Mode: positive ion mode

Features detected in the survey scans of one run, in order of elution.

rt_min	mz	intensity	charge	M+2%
11.02	114.020	4.1e0	-	-
11.03	577.275	1.8e1	-	-
11.03	124.965	4.1e0	-	-
11.04	101.073	9.9e0	-	-
11.04	100.955	3.0e0	-	-
11.04	112.966	8.1e0	-	-
11.04	337.285	8.1e0	-	-
11.04	259.897	3.0e0	-	-
11.05	100.511	2.9e1	-	-
11.05	154.998	1.4e1	-	-
11.05	143.038	5.1e0	-	-
11.06	128.951	3.2e1	-	-
11.06	115.966	2.3e1	-	-
11.06	100.011	1.2e1	-	-
11.06	144.983	1.0e1	-	-
11.08	130.010	9.1e0	-	-
11.08	142.995	8.1e0	-	-
11.08	137.961	8.1e0	-	-
11.08	110.518	5.1e0	-	-
11.08	602.282	3.0e0	-	-
11.09	158.007	1.5e1	-	-
11.09	130.966	3.3e1	-	-
11.09	112.960	1.2e1	-	-
11.09	110.521	8.1e0	-	-
11.10	635.207	3.6e1	-	-
11.10	100.506	2.8e1	-	-
11.10	522.354	2.3e1	-	-
11.10	636.202	1.2e1	-	-
11.10	243.896	1.0e1	-	-
11.11	114.074	3.0e0	-	-
11.12	139.990	2.8e1	-	-
11.14	278.221	2.8e1	-	-
11.14	154.990	1.5e1	-	-
11.14	204.982	6.1e0	-	-
11.15	111.520	2.4e1	-	-
11.15	596.308	1.8e1	-	-
11.15	279.217	5.1e0	-	-
11.16	633.194	3.7e1	-	-
11.16	184.986	3.3e1	-	-
11.16	130.969	2.9e1	-	-
11.16	169.978	8.1e0	-	-
11.17	523.308	1.1e1	-	-
11.17	159.971	1.1e1	-	-
11.17	288.640	7.1e0	-	-
11.17	139.029	3.0e0	-	-
11.18	186.962	4.2e1	-	-
11.18	635.200	3.9e1	-	-
11.18	619.253	1.1e1	-	-
11.18	100.014	9.9e0	-	-
11.18	355.261	3.0e0	-	-
11.20	632.200	1.9e1	-	-
11.20	101.068	1.1e1	-	-
11.20	140.993	1.0e1	-	-
11.20	117.964	8.1e0	-	-
11.20	114.072	5.1e0	-	-
11.21	141.959	3.7e1	-	-
11.22	532.351	1.0e1	-	-
11.22	101.007	4.1e0	-	-
11.23	111.969	1.2e1	-	-
11.23	596.292	1.1e1	-	-
11.23	109.521	4.1e0	-	-
11.24	158.010	1.6e1	-	-
11.24	538.311	8.1e0	-	-
11.24	176.966	4.1e0	-	-
11.25	337.267	1.9e1	-	-
11.25	154.995	1.7e1	-	-
11.26	139.990	3.0e1	-	-
11.26	527.227	1.8e1	-	-
11.26	100.014	1.3e1	-	-
11.26	114.975	8.1e0	-	-
11.27	143.958	2.7e1	-	-
11.27	497.318	2.3e1	-	-
11.27	101.509	7.1e0	-	-
11.28	186.963	3.6e1	-	-
11.28	130.011	7.1e0	-	-
11.28	125.972	6.1e0	-	-
11.28	696.423	5.1e0	-	-
11.29	354.279	1.6e1	-	-
11.29	101.072	1.0e1	-	-
11.29	529.264	8.9e0	-	-
11.30	559.183	1.8e1	-	-
11.31	141.959	4.1e1	-	-
11.31	337.274	1.8e1	-	-
11.31	110.021	2.5e1	-	-
11.32	561.188	1.5e1	-	-
11.32	102.126	5.1e0	-	-
11.33	488.247	3.1e1	-	-
11.34	337.279	2.2e1	-	-
11.34	112.521	1.4e1	-	-
11.35	184.982	3.2e1	-	-
11.35	199.986	7.1e0	-	-
11.36	186.963	3.7e1	-	-
11.36	111.982	1.7e1	-	-
11.37	112.961	1.1e1	-	-
11.37	559.172	1.0e1	-	-
11.37	288.136	4.1e0	-	-
11.37	469.230	3.6e1	-	-
11.37	128.954	3.2e1	-	-
11.37	130.967	2.9e1	-	-
11.37	507.270	2.0e1	-	-
